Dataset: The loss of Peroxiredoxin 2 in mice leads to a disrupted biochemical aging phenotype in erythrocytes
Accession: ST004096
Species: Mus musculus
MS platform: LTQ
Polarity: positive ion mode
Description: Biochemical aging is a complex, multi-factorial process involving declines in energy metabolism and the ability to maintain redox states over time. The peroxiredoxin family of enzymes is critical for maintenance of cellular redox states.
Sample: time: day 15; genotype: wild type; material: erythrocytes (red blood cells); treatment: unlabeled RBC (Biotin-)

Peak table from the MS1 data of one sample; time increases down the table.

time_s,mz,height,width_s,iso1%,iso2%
372,310.7,1.4e4,4,-,-
372,492.1,1.3e4,4,-,-
373,412.9,6.1e4,4,-,-
373,302.2,5.3e4,2,-,-
373,384.3,3.6e4,15,-,-
373,505.4,3.5e4,4,-,-
373,213.0,2.6e4,5,-,-
373,507.3,2.3e4,10,-,-
373,333.7,1.8e4,4,-,-
373,688.3,1.5e4,7,-,-
373,516.4,1.5e4,2,-,-
373,656.0,1.2e4,2,-,-
373,915.5,1.2e4,4,-,-
373,266.2,1.1e4,8,-,-
373,378.2,1.1e4,8,-,-
373,512.5,1.1e4,4,-,-
373,906.5,1.1e4,6,-,-
373,303.9,4.1e4,13,-,-
373,382.2,3.8e4,5,-,-
373,306.1,3.3e4,7,-,-
373,332.1,2.9e4,10,-,-
373,838.0,2.4e4,6,-,-
373,730.1,2.3e4,6,-,-
373,337.1,2.3e4,4,-,-
373,357.2,2.0e4,7,-,-
373,901.7,1.7e4,3,-,-
373,904.5,1.6e4,4,-,-
373,507.8,1.5e4,4,-,-
373,654.5,1.3e4,5,-,-
373,782.5,1.3e4,3,-,-
373,910.6,1.1e4,4,-,-
373,911.5,1.1e4,4,-,-
373,249.0,9.9e3,3,-,-
373,796.5,4.0e4,6,-,-
373,362.1,3.9e4,9,-,-
373,804.2,3.5e4,3,-,-
373,256.2,3.1e4,5,-,-
373,742.4,3.0e4,5,-,-
373,416.1,2.5e4,9,-,-
373,363.1,2.5e4,9,-,-
373,294.1,2.5e4,13,-,-
373,919.4,2.3e4,5,-,-
373,519.5,2.2e4,4,-,-
373,848.1,2.1e4,4,-,-
373,506.2,2.0e4,11,-,-
373,482.1,1.8e4,8,-,-
373,215.1,1.8e4,4,-,-
373,334.6,1.4e4,6,-,-
373,715.5,1.3e4,4,-,-
373,536.1,1.1e4,4,-,-
373,538.2,8.9e3,5,-,-
374,439.5,5.7e4,3,-,-
374,223.1,5.0e4,19,-,-
374,304.7,4.9e4,8,-,-
374,445.3,4.7e4,4,-,-
374,468.0,3.6e4,4,-,-
374,863.8,2.6e4,5,-,-
374,841.4,2.6e4,6,52,-
374,534.2,2.5e4,5,-,-
374,468.9,2.5e4,2,-,-
374,322.1,2.5e4,3,-,-
374,529.1,2.1e4,7,-,-
374,340.4,1.9e4,14,-,-
374,837.3,1.9e4,11,-,-
374,887.8,1.8e4,7,-,-
374,250.1,1.8e4,12,-,-
374,591.4,1.8e4,5,-,-
374,634.6,1.7e4,3,-,-
374,524.4,1.7e4,3,-,-
374,523.5,1.5e4,6,-,-
374,342.3,1.5e4,4,-,-
374,734.2,1.4e4,7,-,-
374,600.1,1.2e4,6,-,-
374,777.4,1.1e4,4,-,-
374,463.0,1.1e4,6,-,-
374,795.3,8.8e3,3,-,-
374,406.4,3.1e4,4,-,-
374,272.1,3.1e4,4,-,-
374,322.6,2.7e4,5,-,-
374,269.2,2.7e4,20,-,-
374,530.8,2.3e4,4,-,-
374,754.4,2.2e4,4,-,-
374,914.3,1.8e4,8,-,-
374,905.7,1.7e4,4,-,-
374,499.0,1.6e4,4,-,-
374,555.4,1.4e4,3,-,-
374,631.4,1.3e4,7,-,-
374,462.4,1.2e4,8,-,-
374,276.1,1.2e4,4,-,-
374,517.6,1.2e4,6,-,-
374,762.5,9.2e3,3,-,-
374,672.8,8.9e3,4,-,-
374,564.2,8.6e3,3,-,-
375,439.0,6.5e4,5,-,-
375,392.1,6.0e4,15,-,-
375,826.0,4.7e4,3,-,-
375,863.1,3.7e4,2,-,-
375,380.1,2.2e4,6,-,-
375,873.6,1.9e4,5,-,-
375,542.0,1.7e4,7,-,-
375,551.3,1.4e4,4,-,-
375,779.9,1.3e4,3,-,-
375,657.1,1.3e4,3,-,-
375,330.0,3.8e4,9,-,-
375,719.7,3.2e4,5,-,-
375,361.5,2.7e4,4,-,-
375,876.0,2.2e4,5,-,-
375,867.5,1.8e4,5,-,-
375,443.4,1.5e4,7,-,-
375,781.3,1.5e4,4,-,-
375,496.1,1.4e4,2,-,-
375,846.2,8.0e3,3,-,-
375,279.1,6.4e4,30,-,-
375,721.9,5.6e4,5,-,-
375,611.5,5.3e4,5,-,-
375,826.7,4.3e4,4,-,-
375,479.0,3.7e4,4,51,-
375,297.1,3.2e4,21,-,-
375,328.1,3.1e4,3,-,-
375,268.2,2.8e4,7,-,-
375,377.3,2.7e4,16,-,-
375,464.1,2.6e4,3,-,-
375,447.2,2.5e4,6,-,-
375,317.1,2.4e4,11,-,-
375,320.1,2.3e4,10,-,-
375,226.9,2.2e4,4,-,-
375,267.1,2.0e4,11,-,-
375,444.1,1.9e4,10,-,-
375,233.3,1.8e4,2,-,-
375,709.6,1.6e4,3,-,-
375,451.1,1.5e4,9,-,-
375,486.3,1.4e4,4,-,-
375,684.1,1.4e4,4,-,-
375,668.3,1.4e4,4,-,-
375,596.4,9.1e3,2,-,-
375,466.2,8.1e3,4,-,-
375,676.2,8.1e3,4,-,-
376,851.4,4.6e4,5,-,-
376,723.0,4.4e4,4,-,-
376,477.4,4.3e4,2,-,-
376,298.1,3.4e4,17,-,-
376,301.1,3.1e4,6,-,-
376,284.2,2.8e4,11,-,-
376,321.0,2.7e4,7,-,-
376,236.1,2.4e4,7,-,-
376,504.2,2.2e4,8,-,-
376,768.4,2.2e4,4,-,-
376,759.8,2.0e4,1,-,-
376,888.2,2.0e4,2,-,-
376,404.0,1.6e4,3,-,-
376,509.5,1.5e4,3,-,-
376,774.4,1.4e4,4,-,-
376,556.3,1.4e4,12,-,-
376,373.4,1.3e4,6,-,-
376,878.0,1.2e4,5,-,-
376,489.2,1.2e4,2,-,-
376,926.3,9.8e3,4,-,-
376,870.6,7.4e3,5,-,-
376,831.0,6.0e4,3,25,-
376,586.1,5.9e4,4,45,-
376,540.2,4.0e4,2,-,-
376,212.1,4.0e4,17,-,-
376,503.3,3.9e4,6,-,-
376,519.1,3.7e4,4,-,-
376,806.9,3.6e4,3,-,-
376,318.2,3.2e4,2,-,-
376,816.4,2.7e4,2,-,-
376,162.4,2.6e4,8,-,-
376,872.3,2.4e4,4,-,-
376,532.0,2.3e4,2,-,-
376,874.4,2.0e4,4,-,-
376,265.1,1.9e4,8,-,-
376,535.4,1.8e4,3,-,-
376,849.2,1.7e4,8,-,-
376,867.0,1.6e4,6,74,-
376,461.4,1.6e4,4,-,-
376,553.2,1.6e4,9,-,-
376,448.4,1.5e4,2,-,-
376,416.5,1.4e4,5,-,-
376,887.1,1.2e4,3,-,-
376,922.1,1.1e4,4,-,-
377,442.4,3.7e4,6,-,-
377,850.4,3.5e4,7,-,-
377,856.4,3.3e4,2,-,-
377,520.1,3.2e4,2,-,-
377,283.1,3.0e4,12,-,-
377,476.2,2.9e4,2,-,-
377,649.6,2.6e4,2,-,-
377,332.9,2.6e4,7,-,-
377,552.2,2.4e4,5,-,-
377,521.2,1.9e4,6,-,-
377,429.2,1.8e4,17,-,-
377,610.1,1.5e4,5,-,-
377,343.3,1.5e4,9,-,-
377,366.2,1.4e4,4,-,-
377,491.3,1.2e4,2,-,-
377,465.1,1.0e4,3,-,-
377,497.4,1.0e4,2,-,-
377,822.1,9.9e3,3,-,-
377,318.6,4.0e4,6,-,-
377,750.3,3.7e4,3,66,-
377,211.0,3.1e4,28,-,-
377,432.4,3.0e4,8,-,-
377,100.2,2.8e4,5,-,-
377,510.2,2.2e4,2,-,-
377,381.6,2.0e4,2,-,-
377,600.4,2.0e4,2,-,-
377,253.1,2.0e4,14,-,-
377,258.2,1.9e4,13,-,-
377,364.2,1.4e4,4,-,-
377,459.3,9.2e3,3,-,-
377,866.4,8.5e3,3,-,-
377,320.7,3.0e4,3,-,-
377,529.9,2.0e4,2,-,-
377,321.7,2.0e4,7,-,-
377,263.1,1.9e4,15,-,-
377,635.4,8.8e3,2,-,-
378,546.1,5.1e4,2,45,-
378,400.4,1.8e4,7,-,-
378,608.1,1.7e4,2,-,-
378,904.8,1.5e4,2,-,-
378,572.2,1.3e4,3,-,-
378,453.1,1.2e4,3,-,-
378,524.3,9.2e3,2,-,-
378,289.1,2.1e4,10,-,-
378,570.1,2.0e4,2,-,-
378,305.8,1.7e4,3,-,-
378,833.2,1.1e4,2,-,-
378,602.1,7.6e3,2,-,-
379,300.1,2.5e4,8,-,-
379,326.3,2.1e4,9,-,-
379,500.9,7.1e3,2,-,-
379,174.1,6.2e4,6,-,-
379,114.2,4.2e4,36,-,-
379,192.0,3.3e4,10,-,-
379,232.1,3.2e4,18,-,-
379,213.0,2.9e4,22,-,-
379,225.1,2.6e4,25,-,-
379,243.1,2.1e4,14,-,-
379,578.0,1.9e4,3,-,-
379,310.0,1.7e4,11,-,-
379,344.0,1.6e4,3,-,-
379,372.4,1.4e4,6,-,-
379,341.3,1.3e4,13,-,-
379,404.3,1.1e4,8,-,-
379,349.1,1.0e4,7,-,-
379,536.0,6.5e3,4,-,-
380,171.2,4.4e4,35,-,-
380,336.2,2.7e4,2,-,-
380,218.1,2.6e4,25,-,-
380,292.2,2.4e4,7,-,-
380,158.2,1.8e4,28,-,-
380,495.2,1.5e4,2,-,-
380,335.1,1.1e4,3,-,-
380,428.3,1.1e4,5,-,-
380,342.1,9.4e3,5,-,-
380,348.5,8.8e3,4,-,-
380,379.1,8.6e3,4,-,-
380,540.4,7.7e3,2,-,-
380,378.0,7.4e3,2,-,-
380,288.1,2.7e4,9,-,-
380,244.1,2.5e4,8,-,-
380,287.1,2.3e4,19,-,-
380,261.1,1.6e4,12,-,-
380,639.6,8.3e3,3,-,-
380,216.1,2.6e4,16,-,-
380,251.1,2.5e4,18,-,-
380,316.1,2.4e4,6,-,-
380,292.0,2.4e4,5,-,-
380,314.1,2.2e4,15,-,-
380,329.2,1.9e4,5,-,-
380,390.5,1.8e4,7,-,-
380,318.1,1.6e4,2,-,-
380,282.1,1.6e4,17,-,-
380,252.1,1.6e4,13,-,-
380,549.9,1.1e4,2,31,-
380,652.2,6.6e3,2,-,-
381,124.1,6.5e4,30,-,-
381,323.3,3.8e4,16,-,-
381,228.1,2.7e4,11,-,-
381,215.1,2.2e4,22,-,-
381,254.1,2.1e4,11,-,-
381,270.2,1.9e4,8,-,-
381,431.6,1.5e4,2,-,-
381,405.7,1.3e4,3,-,-
381,305.1,1.1e4,6,-,-
381,142.2,1.1e4,28,-,-
381,357.7,9.6e3,4,-,-
381,350.1,9.0e3,2,-,-
381,424.0,8.9e3,2,-,-
381,502.0,8.5e3,2,-,-
381,482.3,8.5e3,2,-,-
381,351.2,8.1e3,3,-,-
381,186.1,6.1e4,23,-,-
381,278.3,4.5e4,17,-,-
381,178.0,3.8e4,45,-,-
381,193.2,3.8e4,19,-,-
381,286.1,2.7e4,12,-,-
381,262.0,2.7e4,9,-,-
381,190.1,2.6e4,15,-,-
381,274.0,2.4e4,9,-,-
381,220.0,2.4e4,16,-,-
381,233.1,2.4e4,10,-,-
381,241.1,2.4e4,16,-,-
381,239.2,2.2e4,16,-,-
381,237.1,2.1e4,5,-,-
381,242.1,2.0e4,11,-,-
381,104.2,1.8e4,30,-,-
381,322.3,1.6e4,9,-,-
381,382.2,1.4e4,4,-,-
381,238.1,1.4e4,22,-,-
381,427.1,1.3e4,4,-,-
381,406.6,1.2e4,5,-,-
381,249.1,1.2e4,5,-,-
381,343.1,1.1e4,3,-,-
381,342.3,1.0e4,4,-,-
381,106.2,9.0e3,7,-,-
381,436.1,6.8e3,1,-,-
381,227.1,2.5e4,16,-,-
381,214.1,2.2e4,22,-,-
381,226.1,1.9e4,20,-,-
381,116.2,1.8e4,27,-,-
381,125.2,1.7e4,5,-,-
381,277.1,1.3e4,16,-,-
381,335.4,1.1e4,3,-,-
381,462.0,8.9e3,3,-,-
382,385.3,3.0e4,16,-,-
382,271.1,2.6e4,18,-,-
382,445.3,7.3e3,4,-,-
382,257.2,2.6e4,26,-,-
382,146.1,2.4e4,21,-,-
382,309.0,2.2e4,17,-,-
382,281.1,2.1e4,12,-,-
382,386.4,1.5e4,9,-,-
382,266.1,1.2e4,12,-,-
382,429.8,9.9e3,3,-,-
382,456.9,7.6e3,2,-,-
383,170.1,4.4e4,19,-,-
383,217.1,4.0e4,34,-,-
383,295.0,3.9e4,10,-,-
383,145.1,2.5e4,34,-,-
383,331.1,1.7e4,12,-,-
383,374.6,1.4e4,4,-,-
383,381.3,8.4e3,3,-,-
383,432.1,7.3e3,4,-,-
383,147.1,6.0e4,25,-,-
383,405.2,1.5e4,2,-,-
384,222.1,1.9e4,35,-,-
384,592.8,8.9e3,7,-,-
384,540.0,8.7e3,2,-,-
384,379.1,7.0e3,6,-,-
384,184.1,4.8e4,21,-,-
384,159.1,2.0e4,39,-,-
384,134.2,1.9e4,21,-,-
384,118.2,1.7e4,34,-,-
384,128.2,1.2e4,21,-,-
384,335.2,9.9e3,3,-,-
384,364.9,9.6e3,8,-,-
384,430.6,9.4e3,3,-,-
384,374.2,8.2e3,19,-,-
384,483.8,6.7e3,2,-,-
384,111.2,6.7e3,27,-,-
384,136.2,5.3e4,21,-,-
384,183.1,4.3e4,27,-,-
384,336.2,2.8e4,3,-,-
384,139.1,2.5e4,37,-,-
384,285.1,2.1e4,15,-,-
384,482.8,1.9e4,6,29,28
384,140.2,1.8e4,11,-,-
384,526.2,1.8e4,13,-,-
384,364.1,1.2e4,6,-,-
385,248.1,1.7e4,22,-,-
385,368.4,2.8e4,20,-,-
385,188.0,2.6e4,17,-,-
385,370.3,2.6e4,14,-,-
385,160.1,1.6e4,22,-,-
385,372.1,8.9e3,3,-,-
385,351.1,8.0e3,6,-,-
385,162.1,2.4e4,24,-,-
385,144.2,1.7e4,18,-,-
386,347.8,1.2e4,2,-,-
386,122.2,9.9e3,26,-,-
386,141.2,2.1e4,24,-,-
386,381.2,6.8e3,4,-,-
386,433.1,6.6e3,5,-,-
386,389.2,6.5e3,6,-,-
387,316.8,1.0e4,2,-,-
387,138.2,2.0e4,21,-,-
387,363.8,1.1e4,3,-,-
387,431.8,6.6e3,4,-,-
388,806.7,8.8e3,2,22,-
388,127.2,3.0e4,28,-,-
388,321.2,8.6e3,6,-,-
388,425.4,8.3e3,5,-,-
388,372.3,7.7e3,4,-,-
388,422.2,6.4e3,2,-,-
389,375.3,3.4e4,14,-,-
389,293.9,9.7e3,3,-,-
389,259.9,2.8e4,21,-,-
389,348.1,7.5e3,3,-,-
